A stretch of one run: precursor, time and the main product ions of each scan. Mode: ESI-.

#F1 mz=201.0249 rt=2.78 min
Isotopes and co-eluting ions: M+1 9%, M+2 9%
[59.012 10000]
[157.035 338]
[159.014 502]
[201.025 1047]

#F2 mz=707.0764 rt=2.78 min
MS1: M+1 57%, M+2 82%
[50.026 1355]
[116.945 1273]
[429.717 1459]
[490.999 10000]

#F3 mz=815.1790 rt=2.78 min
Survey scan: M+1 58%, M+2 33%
[80.042 3098]
[89.041 10000]
[92.092 2751]
[130.843 3420]
[136.007 2510]
[193.238 2698]
[231.278 3074]
[259.016 3005]
[491.002 6880]
[516.322 3057]
[711.740 3638]

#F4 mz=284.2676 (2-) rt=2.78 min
[74.989 419]
[93.000 309]
[223.028 1864]
[224.028 10000]
[284.268 1100]

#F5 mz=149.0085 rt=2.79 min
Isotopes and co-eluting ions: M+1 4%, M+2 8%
[59.966 62]
[74.989 681]
[93.000 617]
[149.009 10000]

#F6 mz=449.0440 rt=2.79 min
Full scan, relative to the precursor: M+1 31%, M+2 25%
[89.041 2666]
[163.001 726]
[268.943 10000]
[299.025 1024]
[340.982 1327]
[342.962 8037]
[358.990 6680]
[377.004 2659]
[433.014 925]
[449.041 9233]

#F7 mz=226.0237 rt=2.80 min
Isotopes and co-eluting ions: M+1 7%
[50.951 96]
[74.989 142]
[75.989 98]
[93.000 282]
[94.020 134]
[94.997 150]
[145.066 115]
[150.008 167]
[209.994 214]
[226.026 10000]

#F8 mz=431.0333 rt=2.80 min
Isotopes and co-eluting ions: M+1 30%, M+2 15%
[89.042 6060]
[208.975 1859]
[249.961 1398]
[282.994 10000]
[299.027 8662]
[340.982 3098]
[341.075 5117]
[398.969 1963]
[431.034 3086]

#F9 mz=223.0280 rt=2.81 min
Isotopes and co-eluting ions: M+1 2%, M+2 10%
[74.989 484]
[93.000 258]
[149.009 286]
[197.994 53]
[206.997 276]
[223.028 10000]

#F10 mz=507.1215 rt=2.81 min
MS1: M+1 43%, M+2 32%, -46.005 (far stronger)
[89.041 5664]
[281.016 2054]
[282.995 842]
[299.027 910]
[339.005 1194]
[355.035 600]
[371.066 10000]
[445.084 1051]
[461.117 1608]

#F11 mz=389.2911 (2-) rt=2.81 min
[59.012 1793]
[149.008 321]
[208.976 3257]
[266.964 933]
[282.995 6279]
[299.027 10000]
[300.027 619]
[301.006 849]
[317.036 352]
[373.044 442]

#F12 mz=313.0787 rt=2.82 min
[74.989 1350]
[91.021 10000]
[93.000 1133]

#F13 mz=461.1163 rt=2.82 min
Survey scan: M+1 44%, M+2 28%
[89.041 8208]
[264.985 411]
[281.016 2634]
[282.996 699]
[339.004 1663]
[355.036 588]
[357.015 305]
[371.066 10000]
[445.086 870]

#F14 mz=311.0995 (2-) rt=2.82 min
[70.129 900]
[70.267 890]
[86.231 988]
[89.041 7646]
[99.364 945]
[115.027 951]
[118.287 1025]
[149.009 1171]
[151.742 914]
[221.049 2998]
[223.029 2067]
[279.036 2705]
[287.373 1024]
[311.099 10000]

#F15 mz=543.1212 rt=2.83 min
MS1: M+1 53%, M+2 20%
[54.891 840]
[83.964 1072]
[89.041 6655]
[105.882 1022]
[148.857 845]
[168.854 1260]
[263.132 1070]
[281.015 1533]
[339.006 1931]
[371.066 10000]
[461.116 1444]

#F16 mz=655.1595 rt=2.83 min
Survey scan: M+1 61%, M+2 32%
[91.021 10000]
[122.034 2585]
[149.008 3438]
[165.040 4656]
[185.059 2054]
[223.029 4446]
[354.395 2120]
[605.598 2744]

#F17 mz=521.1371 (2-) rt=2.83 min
[59.012 4470]
[89.041 9380]
[281.016 1848]
[282.996 2715]
[299.027 1964]
[339.003 1017]
[340.983 10000]
[342.962 931]
[371.066 9155]
[398.968 1135]
[415.003 2328]
[431.033 4253]
[445.086 819]
[461.118 1174]

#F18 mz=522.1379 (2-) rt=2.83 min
[59.012 4924]
[89.041 10000]
[282.016 1295]
[282.995 1718]
[283.996 1537]
[300.027 1404]
[340.983 3914]
[341.983 8745]
[371.067 2327]
[372.067 8608]
[399.971 1326]
[416.003 2443]
[432.033 5405]
[462.118 1536]

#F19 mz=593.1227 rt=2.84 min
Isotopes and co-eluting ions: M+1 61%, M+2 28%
[63.042 358]
[89.041 10000]
[136.843 416]
[340.981 2177]
[413.024 580]
[415.002 812]
[431.031 1152]
[456.172 428]
[593.122 2620]

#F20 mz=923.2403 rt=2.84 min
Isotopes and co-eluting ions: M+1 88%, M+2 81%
[89.041 4841]
[281.016 1797]
[282.996 684]
[299.027 1055]
[339.004 995]
[355.036 446]
[371.066 10000]
[445.085 1135]
[461.116 2981]

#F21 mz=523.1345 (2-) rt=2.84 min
[59.012 5991]
[89.041 10000]
[91.038 1329]
[284.994 2036]
[301.024 1998]
[340.979 2515]
[341.984 1981]
[342.984 8979]
[371.066 1536]
[373.064 7578]
[400.970 1514]
[416.998 2510]
[433.031 5259]
[451.033 1313]

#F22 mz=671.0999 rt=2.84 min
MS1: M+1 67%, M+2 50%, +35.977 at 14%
[491.000 10000]

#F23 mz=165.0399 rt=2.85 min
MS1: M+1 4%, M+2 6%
[74.989 728]
[91.021 452]
[93.000 539]
[149.009 10000]
[165.040 1581]

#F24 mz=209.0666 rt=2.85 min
[74.989 464]
[116.891 305]
[149.009 10000]
[167.019 872]

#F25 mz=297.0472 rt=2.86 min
[74.989 203]
[93.000 191]
[149.009 5864]
[223.028 394]
[264.985 4382]
[281.016 2145]
[282.995 532]
[297.047 10000]

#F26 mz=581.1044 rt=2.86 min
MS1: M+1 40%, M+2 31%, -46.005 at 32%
[50.066 876]
[59.012 2428]
[89.041 2964]
[163.807 1133]
[282.996 3088]
[299.027 5923]
[340.983 5913]
[415.001 1465]
[424.732 1383]
[431.033 3601]
[491.001 10000]
[521.084 9229]

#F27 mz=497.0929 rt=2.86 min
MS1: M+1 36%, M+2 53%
[72.367 7769]
[81.369 8604]
[106.279 8057]
[137.576 7866]
[175.802 9170]
[239.912 8281]
[408.357 10000]

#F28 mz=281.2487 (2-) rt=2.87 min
[53.995 150]
[70.224 162]
[71.727 152]
[98.947 164]
[204.623 184]
[245.213 181]
[253.773 233]
[281.249 10000]

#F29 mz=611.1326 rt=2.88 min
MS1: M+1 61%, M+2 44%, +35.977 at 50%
[56.004 378]
[89.041 2211]
[193.000 562]
[199.872 533]
[340.982 6475]
[398.971 646]
[415.002 1730]
[431.031 1566]
[465.438 622]
[505.054 698]
[521.084 10000]

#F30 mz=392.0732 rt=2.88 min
[98.905 1037]
[208.976 1254]
[209.976 1420]
[210.974 2651]
[211.975 1600]
[245.307 1124]
[283.996 1600]
[284.992 2412]
[285.993 7358]
[300.028 2725]
[301.024 2915]
[302.026 10000]
[304.001 1283]
[376.042 1360]

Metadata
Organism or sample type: Homo sapiens
Acquired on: Thermo Scientific Q Exactive Orbitrap
Study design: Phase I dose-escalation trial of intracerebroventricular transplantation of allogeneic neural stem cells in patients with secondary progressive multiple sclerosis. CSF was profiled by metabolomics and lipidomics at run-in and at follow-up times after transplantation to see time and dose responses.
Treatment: intracerebroventricular transplantation of allogeneic neural stem cells
Material: cerebrospinal fluid
Time: 12 months after transplantation
Method: lipidomics negative mode
Clinical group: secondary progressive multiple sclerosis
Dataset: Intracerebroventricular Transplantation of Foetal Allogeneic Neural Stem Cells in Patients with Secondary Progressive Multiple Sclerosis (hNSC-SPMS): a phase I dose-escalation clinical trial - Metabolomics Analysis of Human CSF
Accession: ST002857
